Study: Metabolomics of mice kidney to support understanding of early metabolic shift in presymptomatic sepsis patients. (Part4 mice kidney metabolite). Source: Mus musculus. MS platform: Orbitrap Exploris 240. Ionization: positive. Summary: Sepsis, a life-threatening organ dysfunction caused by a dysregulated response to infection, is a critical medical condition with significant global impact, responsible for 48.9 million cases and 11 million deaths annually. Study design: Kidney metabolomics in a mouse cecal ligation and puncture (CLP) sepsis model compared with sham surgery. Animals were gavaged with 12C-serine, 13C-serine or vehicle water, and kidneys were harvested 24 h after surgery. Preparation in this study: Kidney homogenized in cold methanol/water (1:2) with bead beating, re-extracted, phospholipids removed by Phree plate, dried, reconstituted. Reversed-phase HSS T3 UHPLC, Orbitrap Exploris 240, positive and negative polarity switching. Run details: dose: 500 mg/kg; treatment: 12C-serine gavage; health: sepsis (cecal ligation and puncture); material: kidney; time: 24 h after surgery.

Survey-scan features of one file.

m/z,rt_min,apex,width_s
544.346,5.31,5.0e5,3
365.128,5.31,3.5e5,3
272.190,5.31,3.0e5,3
557.968,5.31,2.6e5,3
239.137,5.32,1.7e6,3
433.302,5.32,1.6e6,3
132.102,5.32,1.1e6,3
320.175,5.32,1.0e6,3
245.150,5.32,7.4e5,3
402.246,5.32,7.3e5,3
580.349,5.32,5.5e5,3
361.245,5.32,5.0e5,3
533.236,5.32,4.4e5,3
331.234,5.32,4.2e5,3
488.283,5.32,4.1e5,3
387.236,5.32,3.1e5,3
118.086,5.33,1.0e6,30
277.164,5.33,1.0e6,3
302.196,5.33,6.8e5,3
430.278,5.33,4.7e5,4
450.247,5.33,2.4e5,3
348.177,5.33,2.4e5,3
480.282,5.34,9.5e5,3
451.267,5.34,8.0e5,3
192.138,5.34,8.0e5,5
359.229,5.34,7.8e5,3
586.831,5.34,5.1e5,3
417.198,5.34,5.0e5,3
244.171,5.34,3.9e5,3
637.355,5.34,3.9e5,3
323.039,5.34,3.7e5,3
470.309,5.35,1.6e6,3
429.264,5.35,1.1e6,2
373.256,5.35,6.2e5,3
297.108,5.35,6.0e5,3
363.753,5.35,5.8e5,3
311.124,5.35,5.8e5,3
479.278,5.35,5.4e5,3
293.113,5.35,4.8e5,3
389.252,5.35,3.8e5,3
